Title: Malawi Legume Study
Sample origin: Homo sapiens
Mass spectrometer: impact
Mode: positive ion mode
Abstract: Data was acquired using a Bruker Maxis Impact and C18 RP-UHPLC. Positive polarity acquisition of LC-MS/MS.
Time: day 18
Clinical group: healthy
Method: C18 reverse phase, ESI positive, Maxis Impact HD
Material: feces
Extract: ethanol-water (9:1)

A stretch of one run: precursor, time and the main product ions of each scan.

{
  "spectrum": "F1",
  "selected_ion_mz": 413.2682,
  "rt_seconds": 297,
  "masses": [155.007, 180.936, 189.171, 211.072, 271.228, 272.228, 272.975, 346.027, 349.973, 357.284, 363.078, 376.438, 393.267, 413.265],
  "heights": [3, 3, 4, 3, 17, 3, 4, 3, 3, 5, 3, 3, 5, 100]
}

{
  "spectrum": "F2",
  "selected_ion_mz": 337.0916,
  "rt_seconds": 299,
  "masses": [159.026, 160.999, 234.200, 255.155, 257.029, 273.141, 283.877, 308.825, 308.930, 313.022, 313.214, 331.232, 335.161, 335.225],
  "heights": [89, 72, 87, 78, 70, 59, 61, 61, 74, 63, 61, 76, 65, 100]
}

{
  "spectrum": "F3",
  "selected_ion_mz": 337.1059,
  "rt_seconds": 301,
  "masses": [109.104, 126.095, 196.028, 203.127, 219.162, 279.880, 293.135, 294.925, 304.031, 307.156, 310.169, 316.078, 332.915, 337.107],
  "heights": [5, 7, 5, 5, 6, 6, 5, 4, 5, 7, 6, 6, 4, 100]
}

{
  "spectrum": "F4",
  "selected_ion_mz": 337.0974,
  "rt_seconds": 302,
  "masses": [81.069, 99.989, 121.049, 187.012, 192.113, 193.083, 196.960, 235.130, 260.960, 301.183, 303.882, 314.039, 314.133, 331.911],
  "heights": [43, 100, 46, 41, 41, 41, 59, 44, 41, 52, 71, 51, 75, 49]
}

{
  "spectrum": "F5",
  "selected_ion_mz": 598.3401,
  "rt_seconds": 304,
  "masses": [162.055, 163.058, 190.052, 208.062, 210.077, 345.184, 355.261, 437.188, 438.198, 470.272, 502.845, 562.318, 595.347, 596.348],
  "heights": [69, 13, 29, 100, 11, 16, 32, 8, 8, 27, 8, 12, 12, 12]
}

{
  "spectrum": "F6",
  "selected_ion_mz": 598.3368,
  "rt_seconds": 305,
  "masses": [145.104, 147.119, 162.055, 190.051, 208.061, 209.065, 345.183, 355.263, 356.275, 427.999, 562.325, 595.352, 596.355, 598.339],
  "heights": [7, 7, 47, 16, 100, 12, 8, 42, 7, 6, 8, 30, 13, 7]
}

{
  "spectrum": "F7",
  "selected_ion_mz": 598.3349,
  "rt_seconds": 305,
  "masses": [162.058, 190.051, 208.029, 208.062, 225.155, 345.118, 345.184, 355.254, 356.264, 470.274, 471.265, 595.301, 595.345, 596.349],
  "heights": [12, 11, 8, 100, 7, 7, 13, 11, 10, 8, 15, 10, 20, 24]
}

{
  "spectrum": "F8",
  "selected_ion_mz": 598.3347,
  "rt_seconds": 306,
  "masses": [162.056, 190.053, 208.062, 209.065, 211.159, 285.161, 299.206, 355.266, 356.267, 470.263, 562.307, 580.319, 595.355, 596.343],
  "heights": [39, 22, 100, 7, 7, 5, 6, 37, 14, 9, 5, 7, 15, 12]
}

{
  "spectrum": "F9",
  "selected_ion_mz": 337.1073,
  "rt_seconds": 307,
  "masses": [101.060, 165.070, 167.038, 194.934, 259.187, 268.946, 283.058, 300.044, 302.088, 306.889, 309.144, 327.909, 331.215, 337.106],
  "heights": [5, 6, 7, 5, 6, 5, 5, 6, 7, 5, 8, 6, 14, 100]
}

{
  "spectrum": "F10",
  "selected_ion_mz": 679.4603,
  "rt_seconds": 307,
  "masses": [256.061, 272.270, 355.183, 357.043, 365.079, 377.040, 448.960, 569.355, 615.746, 636.278, 644.140, 647.543, 676.383, 679.458],
  "heights": [4, 6, 4, 4, 4, 7, 5, 4, 5, 4, 5, 4, 5, 100]
}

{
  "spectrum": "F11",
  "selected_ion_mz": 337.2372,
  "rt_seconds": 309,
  "masses": [143.009, 149.013, 156.042, 227.932, 263.074, 272.042, 284.030, 293.128, 306.121, 313.203, 315.029, 321.284, 335.316, 337.235],
  "heights": [8, 8, 8, 6, 9, 6, 10, 9, 8, 8, 7, 6, 7, 100]
}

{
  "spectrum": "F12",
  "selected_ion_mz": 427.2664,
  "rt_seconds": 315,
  "masses": [121.029, 121.079, 254.235, 254.258, 285.245, 286.243, 318.929, 342.695, 364.169, 365.212, 377.196, 400.054, 408.251, 427.267],
  "heights": [7, 6, 8, 5, 100, 16, 5, 6, 5, 12, 5, 5, 10, 14]
}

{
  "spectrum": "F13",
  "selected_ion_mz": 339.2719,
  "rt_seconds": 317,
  "masses": [79.059, 125.078, 183.112, 207.144, 267.213, 273.115, 281.960, 303.105, 326.668, 326.968, 337.104, 337.173, 337.211, 337.232],
  "heights": [13, 10, 10, 10, 9, 13, 11, 12, 10, 10, 100, 17, 15, 12]
}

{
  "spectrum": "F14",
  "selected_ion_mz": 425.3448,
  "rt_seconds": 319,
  "masses": [166.100, 182.091, 198.063, 213.168, 254.219, 254.255, 285.243, 286.243, 310.675, 331.219, 336.651, 357.853, 374.118, 408.256],
  "heights": [9, 6, 12, 6, 9, 15, 100, 8, 9, 11, 7, 6, 7, 7]
}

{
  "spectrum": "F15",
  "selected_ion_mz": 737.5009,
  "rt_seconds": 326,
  "masses": [121.098, 184.076, 185.074, 315.919, 327.010, 366.071, 368.178, 371.243, 377.895, 479.197, 575.301, 660.556, 679.452, 737.500],
  "heights": [2, 6, 3, 3, 2, 2, 3, 3, 2, 2, 2, 2, 2, 100]
}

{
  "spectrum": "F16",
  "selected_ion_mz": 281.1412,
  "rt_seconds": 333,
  "masses": [100.077, 122.032, 125.997, 133.067, 154.943, 174.908, 192.963, 194.958, 195.969, 204.996, 228.980, 249.134, 257.927, 274.155],
  "heights": [37, 24, 25, 100, 28, 26, 33, 27, 28, 28, 47, 24, 31, 33]
}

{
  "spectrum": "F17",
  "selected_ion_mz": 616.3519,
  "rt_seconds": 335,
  "masses": [247.936, 248.927, 268.054, 286.071, 287.073, 313.252, 313.279, 314.279, 331.952, 373.961, 413.977, 455.985, 598.331, 616.348],
  "heights": [15, 11, 8, 100, 25, 13, 11, 10, 8, 10, 11, 8, 13, 68]
}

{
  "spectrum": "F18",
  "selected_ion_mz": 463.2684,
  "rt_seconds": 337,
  "masses": [120.966, 121.101, 133.108, 231.025, 231.179, 278.930, 299.251, 325.251, 325.282, 419.220, 420.225, 421.976, 440.028, 463.263],
  "heights": [14, 18, 16, 11, 15, 11, 12, 13, 11, 100, 27, 11, 11, 56]
}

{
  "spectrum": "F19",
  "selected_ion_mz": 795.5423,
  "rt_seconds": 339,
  "masses": [189.088, 327.337, 399.996, 435.213, 491.773, 497.370, 517.219, 521.203, 536.167, 617.123, 666.021, 672.089, 739.219, 795.546],
  "heights": [8, 9, 10, 8, 9, 8, 9, 10, 8, 7, 9, 8, 8, 100]
}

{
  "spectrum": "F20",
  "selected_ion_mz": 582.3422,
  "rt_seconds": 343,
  "masses": [118.019, 122.066, 135.118, 162.056, 190.043, 208.060, 209.064, 313.273, 357.280, 403.040, 520.315, 532.298, 568.355, 579.265],
  "heights": [9, 16, 13, 77, 21, 100, 19, 21, 13, 10, 11, 24, 10, 9]
}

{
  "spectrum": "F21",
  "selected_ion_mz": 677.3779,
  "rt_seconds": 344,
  "masses": [133.105, 152.896, 171.012, 328.890, 350.978, 407.186, 465.299, 482.468, 486.188, 500.717, 505.739, 537.724, 601.140, 675.358],
  "heights": [93, 81, 79, 69, 100, 79, 83, 76, 69, 69, 81, 93, 79, 90]
}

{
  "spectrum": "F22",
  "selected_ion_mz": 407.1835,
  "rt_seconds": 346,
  "masses": [124.106, 184.085, 250.076, 273.124, 283.885, 284.057, 327.651, 337.838, 352.957, 359.246, 380.670, 389.261, 391.357, 407.178],
  "heights": [10, 14, 11, 10, 11, 12, 9, 11, 10, 9, 12, 13, 11, 100]
}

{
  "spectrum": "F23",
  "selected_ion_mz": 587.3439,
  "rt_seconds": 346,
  "masses": [122.060, 140.072, 158.085, 176.072, 176.094, 220.042, 313.273, 314.269, 315.288, 514.290, 519.830, 532.304, 533.295, 547.083],
  "heights": [21, 36, 60, 10, 34, 20, 100, 12, 9, 11, 10, 84, 23, 11]
}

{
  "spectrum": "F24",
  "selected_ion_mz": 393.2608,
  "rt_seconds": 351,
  "masses": [155.010, 239.110, 299.057, 319.185, 333.909, 339.886, 352.031, 355.896, 357.311, 362.756, 367.047, 370.062, 391.223, 393.262],
  "heights": [18, 8, 8, 9, 8, 9, 8, 12, 9, 10, 10, 11, 10, 100]
}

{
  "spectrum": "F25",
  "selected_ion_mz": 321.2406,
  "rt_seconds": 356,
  "masses": [81.072, 100.121, 107.088, 115.045, 139.109, 214.097, 240.887, 245.005, 262.253, 280.102, 289.170, 317.332, 319.224, 321.240],
  "heights": [8, 5, 5, 8, 5, 5, 6, 11, 6, 5, 7, 5, 8, 100]
}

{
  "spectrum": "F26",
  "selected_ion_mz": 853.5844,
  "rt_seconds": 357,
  "masses": [246.036, 271.785, 395.223, 421.237, 454.297, 464.233, 476.232, 523.713, 530.559, 571.281, 673.594, 722.826, 849.555, 853.582],
  "heights": [5, 5, 5, 17, 14, 5, 5, 6, 5, 6, 6, 5, 5, 100]
}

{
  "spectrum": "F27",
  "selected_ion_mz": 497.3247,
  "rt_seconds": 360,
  "masses": [85.066, 155.008, 168.108, 184.074, 185.080, 229.055, 255.185, 281.231, 313.270, 362.890, 437.209, 446.037, 495.308, 497.326],
  "heights": [6, 8, 5, 93, 6, 7, 7, 7, 6, 6, 9, 5, 15, 100]
}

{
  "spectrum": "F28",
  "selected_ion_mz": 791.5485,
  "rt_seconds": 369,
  "masses": [184.077, 359.290, 397.243, 398.244, 415.253, 433.265, 434.270, 451.275, 452.277, 453.285, 469.285, 791.548],
  "heights": [12, 5, 13, 4, 26, 58, 21, 100, 24, 4, 7, 68]
}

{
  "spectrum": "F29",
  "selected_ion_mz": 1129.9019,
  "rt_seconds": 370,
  "masses": [163.150, 181.120, 195.142, 237.195, 341.282, 359.298, 360.303, 495.755, 735.586, 736.601, 753.602, 754.609, 1118.294, 1120.775],
  "heights": [5, 5, 10, 4, 13, 100, 27, 5, 8, 9, 54, 24, 5, 5]
}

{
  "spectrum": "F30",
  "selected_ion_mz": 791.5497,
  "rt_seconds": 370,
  "masses": [133.977, 184.077, 397.241, 413.208, 415.199, 415.253, 416.275, 433.264, 434.265, 451.271, 452.276, 453.270, 544.307, 791.549],
  "heights": [7, 22, 11, 6, 7, 34, 7, 67, 19, 100, 28, 9, 6, 67]
}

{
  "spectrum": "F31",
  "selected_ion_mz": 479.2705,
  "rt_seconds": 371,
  "masses": [135.119, 273.255, 284.098, 306.279, 308.295, 313.274, 339.289, 340.297, 353.258, 419.255, 433.238, 451.274, 462.301, 477.282],
  "heights": [7, 5, 5, 8, 12, 8, 100, 8, 6, 11, 12, 8, 16, 8]
}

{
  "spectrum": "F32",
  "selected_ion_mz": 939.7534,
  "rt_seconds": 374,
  "masses": [321.211, 339.222, 340.228, 345.240, 357.233, 358.236, 375.243, 376.247, 639.488, 640.489, 641.494],
  "heights": [8, 37, 8, 6, 41, 9, 38, 10, 100, 39, 8]
}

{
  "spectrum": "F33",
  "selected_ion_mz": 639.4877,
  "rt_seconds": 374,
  "masses": [321.214, 322.214, 339.223, 340.225, 341.212, 357.233, 358.235, 359.237, 375.243, 376.249, 377.247, 639.488],
  "heights": [15, 5, 99, 18, 5, 100, 22, 5, 78, 11, 6, 89]
}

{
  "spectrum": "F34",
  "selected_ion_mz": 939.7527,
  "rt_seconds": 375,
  "masses": [321.212, 339.221, 340.224, 357.233, 358.236, 375.243, 376.244, 639.487, 640.490, 641.494],
  "heights": [8, 37, 7, 36, 8, 39, 8, 100, 37, 8]
}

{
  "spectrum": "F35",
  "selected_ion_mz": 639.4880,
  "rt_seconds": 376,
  "masses": [321.211, 323.247, 339.222, 340.226, 345.239, 357.173, 357.234, 358.236, 359.241, 375.197, 375.244, 376.245, 380.237, 639.485],
  "heights": [16, 4, 65, 12, 4, 4, 59, 19, 4, 4, 54, 11, 4, 100]
}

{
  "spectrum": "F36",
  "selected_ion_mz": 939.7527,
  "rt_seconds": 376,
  "masses": [317.069, 321.212, 337.189, 339.220, 340.227, 345.236, 354.201, 357.234, 358.235, 375.243, 639.487, 640.488, 641.499, 643.488],
  "heights": [5, 9, 6, 43, 10, 8, 5, 36, 11, 42, 100, 30, 13, 6]
}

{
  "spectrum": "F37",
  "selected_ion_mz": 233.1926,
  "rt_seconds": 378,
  "masses": [97.101, 115.050, 124.121, 149.013, 189.123, 197.132, 197.785, 198.102, 201.123, 209.141, 213.077, 217.123, 218.165, 233.191],
  "heights": [4, 5, 6, 10, 6, 9, 4, 5, 5, 6, 7, 4, 8, 100]
}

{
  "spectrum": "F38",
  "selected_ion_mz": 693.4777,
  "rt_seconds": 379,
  "masses": [184.075, 232.005, 253.036, 337.113, 339.217, 340.226, 356.202, 375.245, 392.272, 425.828, 542.615, 552.530, 670.939, 693.480],
  "heights": [15, 7, 8, 7, 10, 7, 12, 9, 7, 7, 8, 13, 7, 100]
}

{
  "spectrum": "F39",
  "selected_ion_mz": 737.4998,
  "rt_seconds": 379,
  "masses": [142.026, 184.074, 312.235, 343.312, 357.224, 394.206, 438.303, 551.147, 588.388, 598.151, 734.576, 735.149, 735.562, 737.502],
  "heights": [7, 19, 6, 8, 12, 6, 12, 6, 10, 7, 14, 6, 9, 100]
}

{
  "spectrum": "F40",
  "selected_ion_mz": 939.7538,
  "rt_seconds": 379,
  "masses": [321.212, 339.222, 340.224, 345.239, 357.232, 358.236, 375.243, 376.247, 639.487, 640.491, 641.493],
  "heights": [11, 47, 11, 9, 47, 9, 23, 5, 100, 42, 9]
}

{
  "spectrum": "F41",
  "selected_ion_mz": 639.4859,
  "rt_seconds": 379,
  "masses": [321.209, 339.222, 340.227, 357.231, 358.238, 375.242, 376.249, 639.488],
  "heights": [16, 100, 21, 92, 17, 41, 9, 74]
}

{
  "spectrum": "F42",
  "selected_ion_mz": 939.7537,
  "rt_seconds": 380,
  "masses": [321.211, 339.222, 340.226, 345.239, 357.232, 358.236, 375.243, 639.488, 640.491, 641.493],
  "heights": [9, 38, 9, 10, 45, 9, 18, 100, 39, 8]
}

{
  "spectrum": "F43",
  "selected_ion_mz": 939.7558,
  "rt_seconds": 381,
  "masses": [321.214, 339.222, 340.226, 345.238, 357.232, 358.238, 375.243, 639.487, 640.493, 641.493],
  "heights": [9, 38, 8, 7, 51, 13, 25, 100, 36, 6]
}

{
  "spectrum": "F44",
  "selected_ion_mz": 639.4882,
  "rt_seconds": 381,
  "masses": [321.212, 339.221, 340.227, 357.233, 358.236, 359.245, 375.243, 376.247, 639.490],
  "heights": [12, 100, 16, 68, 13, 5, 40, 8, 70]
}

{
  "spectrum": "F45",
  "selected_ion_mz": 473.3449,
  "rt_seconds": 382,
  "masses": [123.080, 165.094, 203.018, 229.060, 299.262, 300.261, 301.274, 342.666, 375.257, 420.973, 451.727, 470.315, 471.338, 473.345],
  "heights": [3, 4, 3, 3, 29, 3, 3, 3, 5, 3, 4, 3, 4, 100]
}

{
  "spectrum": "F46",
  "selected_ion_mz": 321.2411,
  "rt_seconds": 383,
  "masses": [152.098, 194.022, 232.070, 241.883, 252.143, 269.142, 286.017, 287.752, 292.211, 302.122, 303.239, 307.261, 319.222, 321.239],
  "heights": [2, 2, 2, 2, 2, 3, 2, 3, 2, 2, 2, 2, 2, 100]
}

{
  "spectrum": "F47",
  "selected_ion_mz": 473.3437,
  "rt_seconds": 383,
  "masses": [155.014, 172.134, 215.065, 295.226, 299.260, 300.257, 327.213, 357.235, 373.214, 429.367, 434.666, 447.195, 471.346, 473.342],
  "heights": [5, 3, 3, 4, 12, 3, 3, 4, 4, 3, 3, 4, 3, 100]
}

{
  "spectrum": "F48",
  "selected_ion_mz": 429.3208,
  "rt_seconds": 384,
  "masses": [83.010, 143.130, 154.945, 165.090, 210.970, 303.135, 343.243, 371.187, 373.236, 413.382, 418.203, 427.247, 427.333, 429.317],
  "heights": [5, 6, 6, 8, 5, 6, 6, 10, 9, 6, 6, 6, 6, 100]
}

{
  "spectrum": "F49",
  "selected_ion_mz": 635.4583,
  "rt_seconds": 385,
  "masses": [337.060, 337.105, 337.209, 355.215, 356.222, 357.217, 373.226, 374.232, 494.486, 632.409, 635.456],
  "heights": [5, 13, 12, 50, 7, 4, 100, 17, 5, 4, 61]
}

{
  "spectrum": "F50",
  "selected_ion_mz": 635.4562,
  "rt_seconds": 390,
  "masses": [321.240, 337.105, 337.211, 338.108, 338.220, 355.167, 355.217, 356.218, 373.227, 374.230, 635.456],
  "heights": [24, 22, 18, 11, 4, 4, 100, 19, 75, 18, 85]
}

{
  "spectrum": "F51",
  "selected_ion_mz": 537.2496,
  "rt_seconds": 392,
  "masses": [123.119, 193.177, 197.124, 267.197, 319.275, 343.225, 453.415, 474.549, 477.441, 478.238, 479.257, 524.062, 535.314, 537.250],
  "heights": [7, 6, 6, 8, 7, 8, 6, 8, 7, 15, 12, 6, 6, 100]
}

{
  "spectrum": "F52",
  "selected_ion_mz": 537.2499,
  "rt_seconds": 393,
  "masses": [123.120, 142.027, 191.012, 195.065, 275.121, 311.190, 351.254, 420.220, 431.994, 442.693, 492.580, 493.296, 504.526, 537.251],
  "heights": [11, 11, 10, 9, 13, 10, 11, 11, 10, 11, 15, 12, 15, 100]
}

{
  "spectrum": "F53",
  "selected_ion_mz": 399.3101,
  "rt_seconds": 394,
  "masses": [83.087, 112.039, 151.987, 195.136, 311.176, 331.212, 337.239, 340.354, 355.217, 357.289, 377.975, 378.714, 394.012, 399.310],
  "heights": [11, 13, 9, 12, 8, 9, 8, 9, 15, 8, 11, 8, 11, 100]
}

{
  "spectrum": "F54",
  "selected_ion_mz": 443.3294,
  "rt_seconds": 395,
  "masses": [160.947, 165.070, 165.092, 182.961, 203.092, 221.191, 318.066, 372.903, 374.753, 396.408, 399.198, 435.331, 441.343, 443.333],
  "heights": [5, 6, 26, 5, 5, 5, 6, 5, 5, 5, 6, 5, 5, 100]
}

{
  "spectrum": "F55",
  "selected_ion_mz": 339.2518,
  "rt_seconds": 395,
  "masses": [81.072, 119.090, 140.144, 146.980, 153.131, 222.194, 241.120, 279.232, 316.147, 322.248, 337.041, 337.109, 337.737, 339.249],
  "heights": [9, 8, 9, 12, 8, 8, 11, 8, 8, 8, 9, 99, 10, 100]
}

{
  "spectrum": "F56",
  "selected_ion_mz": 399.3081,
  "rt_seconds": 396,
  "masses": [133.106, 185.081, 281.195, 317.202, 330.915, 333.253, 339.241, 343.206, 355.210, 369.307, 371.743, 376.275, 388.264, 399.310],
  "heights": [5, 6, 5, 11, 7, 6, 11, 8, 7, 6, 7, 7, 7, 100]
}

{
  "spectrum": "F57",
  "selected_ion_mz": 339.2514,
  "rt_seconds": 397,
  "masses": [109.101, 134.074, 227.174, 237.115, 247.125, 265.173, 292.025, 298.672, 305.072, 333.162, 337.108, 337.234, 337.288, 339.251],
  "heights": [4, 3, 4, 5, 4, 4, 4, 4, 4, 7, 66, 4, 6, 100]
}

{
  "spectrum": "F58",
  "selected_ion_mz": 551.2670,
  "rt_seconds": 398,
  "masses": [84.082, 90.064, 177.115, 184.073, 279.097, 330.081, 352.325, 355.222, 374.186, 420.197, 495.284, 536.236, 548.333, 551.271],
  "heights": [9, 9, 11, 16, 10, 10, 10, 13, 9, 10, 11, 25, 13, 100]
}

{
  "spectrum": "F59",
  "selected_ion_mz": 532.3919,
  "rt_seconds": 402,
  "masses": [147.119, 205.100, 229.946, 259.255, 261.227, 360.789, 374.260, 443.211, 456.783, 478.216, 487.737, 524.804, 525.029, 532.391],
  "heights": [3, 4, 3, 4, 3, 4, 3, 3, 3, 3, 4, 3, 3, 100]
}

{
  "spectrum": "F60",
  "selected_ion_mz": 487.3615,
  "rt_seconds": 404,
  "masses": [173.017, 258.254, 285.137, 313.276, 314.276, 317.204, 337.213, 338.210, 383.308, 393.241, 402.788, 431.210, 446.698, 487.361],
  "heights": [1, 1, 1, 15, 4, 2, 1, 1, 1, 1, 1, 1, 1, 100]
}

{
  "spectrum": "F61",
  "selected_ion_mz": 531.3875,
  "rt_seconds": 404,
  "masses": [130.057, 176.117, 198.981, 259.171, 333.059, 337.202, 341.263, 348.316, 355.250, 366.272, 374.256, 441.703, 446.736, 531.387],
  "heights": [3, 3, 4, 3, 3, 5, 3, 3, 5, 3, 7, 3, 3, 100]
}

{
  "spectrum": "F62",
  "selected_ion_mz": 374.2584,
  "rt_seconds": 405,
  "masses": [81.071, 95.085, 131.003, 149.013, 197.120, 223.052, 263.237, 264.242, 319.196, 337.205, 337.278, 338.208, 355.227, 374.260],
  "heights": [5, 6, 6, 18, 6, 4, 13, 5, 8, 43, 8, 11, 3, 100]
}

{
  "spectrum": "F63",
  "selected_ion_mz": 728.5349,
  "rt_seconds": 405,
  "masses": [337.207, 374.259, 374.762, 375.261, 377.267, 378.271, 551.397, 551.900, 552.403],
  "heights": [11, 46, 22, 5, 100, 16, 19, 12, 7]
}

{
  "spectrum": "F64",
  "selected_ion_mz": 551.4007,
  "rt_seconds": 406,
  "masses": [133.085, 198.026, 317.660, 337.208, 358.979, 374.220, 374.259, 374.757, 375.256, 380.780, 450.331, 483.569, 507.330, 549.426],
  "heights": [9, 8, 12, 15, 9, 8, 100, 42, 14, 9, 9, 9, 11, 11]
}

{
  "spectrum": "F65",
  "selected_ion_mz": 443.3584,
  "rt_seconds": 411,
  "masses": [109.101, 135.074, 135.119, 165.091, 175.148, 177.164, 187.148, 189.168, 203.128, 203.177, 205.126, 231.177, 311.270, 397.344],
  "heights": [83, 59, 73, 93, 80, 88, 69, 71, 75, 100, 63, 100, 73, 71]
}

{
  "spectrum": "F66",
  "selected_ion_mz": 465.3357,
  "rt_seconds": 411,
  "masses": [187.046, 223.063, 225.044, 226.044, 265.032, 299.073, 313.281, 329.084, 332.237, 369.030, 403.274, 451.295, 463.286, 465.332],
  "heights": [8, 19, 12, 10, 11, 7, 18, 9, 7, 7, 12, 9, 10, 100]
}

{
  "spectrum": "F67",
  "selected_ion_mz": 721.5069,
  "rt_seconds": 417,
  "masses": [117.989, 184.074, 279.158, 282.288, 371.258, 375.051, 465.330, 495.820, 498.274, 502.189, 666.470, 666.515, 683.499, 721.514],
  "heights": [6, 43, 6, 8, 8, 10, 8, 12, 8, 6, 9, 8, 7, 100]
}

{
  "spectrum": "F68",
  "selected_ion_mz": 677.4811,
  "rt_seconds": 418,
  "masses": [184.074, 207.119, 248.927, 270.277, 380.275, 505.169, 523.254, 528.994, 537.482, 538.523, 539.515, 675.079, 675.542, 677.484],
  "heights": [21, 7, 6, 5, 6, 6, 6, 6, 7, 52, 11, 6, 10, 100]
}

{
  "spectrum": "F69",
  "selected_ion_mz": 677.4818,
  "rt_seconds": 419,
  "masses": [135.120, 157.097, 175.149, 184.073, 520.509, 536.497, 537.494, 538.457, 538.518, 539.516, 568.183, 674.011, 674.490, 677.482],
  "heights": [6, 4, 4, 12, 4, 5, 6, 4, 21, 10, 3, 5, 10, 100]
}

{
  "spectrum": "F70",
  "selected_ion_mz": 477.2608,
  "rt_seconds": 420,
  "masses": [177.061, 233.032, 251.048, 252.050, 257.071, 307.107, 309.124, 360.240, 363.161, 363.189, 364.172, 475.267, 475.308, 477.261],
  "heights": [6, 9, 17, 6, 6, 14, 6, 7, 11, 6, 18, 6, 12, 100]
}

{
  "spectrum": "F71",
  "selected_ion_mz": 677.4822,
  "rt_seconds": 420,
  "masses": [135.119, 184.071, 198.077, 210.945, 227.133, 272.250, 312.290, 349.175, 535.467, 538.526, 539.525, 564.230, 588.644, 677.482],
  "heights": [9, 16, 7, 7, 6, 6, 9, 7, 7, 49, 19, 10, 6, 100]
}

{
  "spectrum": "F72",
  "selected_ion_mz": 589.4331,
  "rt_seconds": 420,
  "masses": [85.099, 104.106, 115.924, 164.961, 202.170, 235.279, 272.318, 296.237, 442.349, 453.295, 526.211, 559.383, 587.347, 589.430],
  "heights": [3, 3, 4, 3, 2, 2, 2, 3, 2, 3, 2, 2, 4, 100]
}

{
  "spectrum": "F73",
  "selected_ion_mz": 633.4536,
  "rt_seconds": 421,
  "masses": [210.237, 218.109, 221.085, 226.950, 229.125, 327.038, 353.206, 418.271, 494.523, 521.115, 547.153, 559.350, 590.239, 633.458],
  "heights": [3, 3, 3, 3, 3, 3, 3, 3, 4, 3, 4, 3, 3, 100]
}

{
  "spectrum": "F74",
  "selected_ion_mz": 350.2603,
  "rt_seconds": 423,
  "masses": [83.084, 86.097, 104.106, 112.034, 167.023, 184.081, 264.273, 265.264, 268.299, 306.203, 313.035, 313.207, 331.215, 350.258],
  "heights": [24, 15, 20, 16, 35, 48, 30, 20, 16, 17, 18, 16, 19, 100]
}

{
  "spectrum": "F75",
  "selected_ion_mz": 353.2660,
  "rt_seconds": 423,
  "masses": [77.005, 81.069, 92.063, 99.061, 145.092, 184.079, 265.263, 295.135, 306.908, 331.300, 333.308, 335.295, 338.335, 353.265],
  "heights": [8, 6, 5, 4, 4, 27, 4, 5, 4, 14, 4, 5, 4, 100]
}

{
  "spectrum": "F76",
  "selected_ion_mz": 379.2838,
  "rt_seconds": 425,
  "masses": [154.125, 161.131, 184.076, 221.201, 253.960, 287.097, 317.197, 340.233, 347.351, 361.877, 371.324, 376.776, 377.277, 379.284],
  "heights": [2, 2, 2, 3, 3, 2, 3, 3, 2, 3, 2, 7, 4, 100]
}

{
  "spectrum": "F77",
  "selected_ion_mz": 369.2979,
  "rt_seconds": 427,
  "masses": [85.028, 109.103, 111.121, 121.101, 125.004, 133.101, 216.987, 232.988, 296.328, 312.324, 317.192, 354.339, 355.214, 369.297],
  "heights": [8, 8, 6, 8, 7, 6, 7, 5, 6, 5, 11, 14, 8, 100]
}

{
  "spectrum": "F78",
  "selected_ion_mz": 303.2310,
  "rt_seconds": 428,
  "masses": [84.080, 109.100, 177.175, 185.868, 187.030, 187.116, 223.131, 229.106, 255.131, 269.978, 271.074, 287.246, 301.173, 303.232],
  "heights": [6, 6, 5, 7, 8, 6, 5, 6, 7, 5, 7, 5, 7, 100]
}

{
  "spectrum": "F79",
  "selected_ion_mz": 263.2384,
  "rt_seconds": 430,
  "masses": [81.073, 95.085, 109.099, 121.104, 132.090, 137.130, 153.132, 163.137, 177.164, 179.144, 217.202, 245.229, 246.228, 263.236],
  "heights": [10, 8, 13, 21, 9, 7, 7, 9, 13, 7, 8, 42, 9, 100]
}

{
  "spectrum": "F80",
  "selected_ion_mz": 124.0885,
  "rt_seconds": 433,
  "masses": [97.062, 115.966, 122.069, 124.087],
  "heights": [7, 5, 9, 100]
}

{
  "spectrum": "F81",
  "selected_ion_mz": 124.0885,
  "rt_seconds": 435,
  "masses": [83.064, 92.949, 116.970, 124.088],
  "heights": [5, 6, 5, 100]
}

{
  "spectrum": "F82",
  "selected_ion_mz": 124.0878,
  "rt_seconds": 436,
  "masses": [115.965, 124.088],
  "heights": [5, 100]
}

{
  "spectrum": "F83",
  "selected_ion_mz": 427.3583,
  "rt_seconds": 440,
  "masses": [121.102, 147.118, 163.148, 165.092, 175.151, 177.166, 189.165, 193.159, 201.164, 215.182, 233.190, 409.348, 410.352, 427.354],
  "heights": [12, 12, 16, 11, 20, 34, 22, 19, 25, 12, 14, 75, 13, 100]
}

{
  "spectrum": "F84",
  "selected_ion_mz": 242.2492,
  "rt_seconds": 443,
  "masses": [85.102, 184.978, 200.086, 213.098, 216.134, 219.990, 229.069, 242.253],
  "heights": [5, 9, 6, 5, 5, 8, 6, 100]
}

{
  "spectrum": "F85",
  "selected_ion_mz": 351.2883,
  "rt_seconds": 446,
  "masses": [80.947, 86.097, 101.041, 175.008, 184.074, 216.863, 264.272, 295.290, 329.241, 333.263, 349.302, 351.289],
  "heights": [2, 3, 4, 3, 11, 2, 5, 2, 4, 2, 5, 100]
}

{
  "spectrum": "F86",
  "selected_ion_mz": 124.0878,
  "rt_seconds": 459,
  "masses": [83.063, 84.055, 114.895, 115.963, 124.088],
  "heights": [5, 7, 6, 9, 100]
}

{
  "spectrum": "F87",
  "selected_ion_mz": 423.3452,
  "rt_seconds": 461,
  "masses": [89.056, 115.971, 139.111, 191.146, 216.924, 219.178, 242.196, 315.122, 336.176, 378.275, 409.283, 421.234, 421.333, 423.340],
  "heights": [9, 13, 9, 16, 8, 9, 9, 9, 11, 9, 8, 17, 9, 100]
}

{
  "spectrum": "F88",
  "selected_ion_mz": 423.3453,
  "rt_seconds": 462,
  "masses": [151.103, 167.078, 203.187, 222.908, 227.180, 245.222, 286.809, 288.922, 321.147, 327.331, 353.299, 408.392, 421.410, 423.351],
  "heights": [7, 8, 7, 7, 8, 9, 10, 7, 11, 12, 7, 16, 12, 100]
}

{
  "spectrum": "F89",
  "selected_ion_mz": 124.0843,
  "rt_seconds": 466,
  "masses": [83.061, 107.057, 124.088],
  "heights": [4, 1, 100]
}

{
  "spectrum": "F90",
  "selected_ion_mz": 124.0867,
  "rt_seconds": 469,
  "masses": [84.960, 115.964, 124.089],
  "heights": [5, 3, 100]
}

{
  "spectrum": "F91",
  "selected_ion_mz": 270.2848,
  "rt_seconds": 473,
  "masses": [83.083, 90.976, 116.993, 121.102, 230.139, 270.282],
  "heights": [7, 7, 7, 6, 11, 100]
}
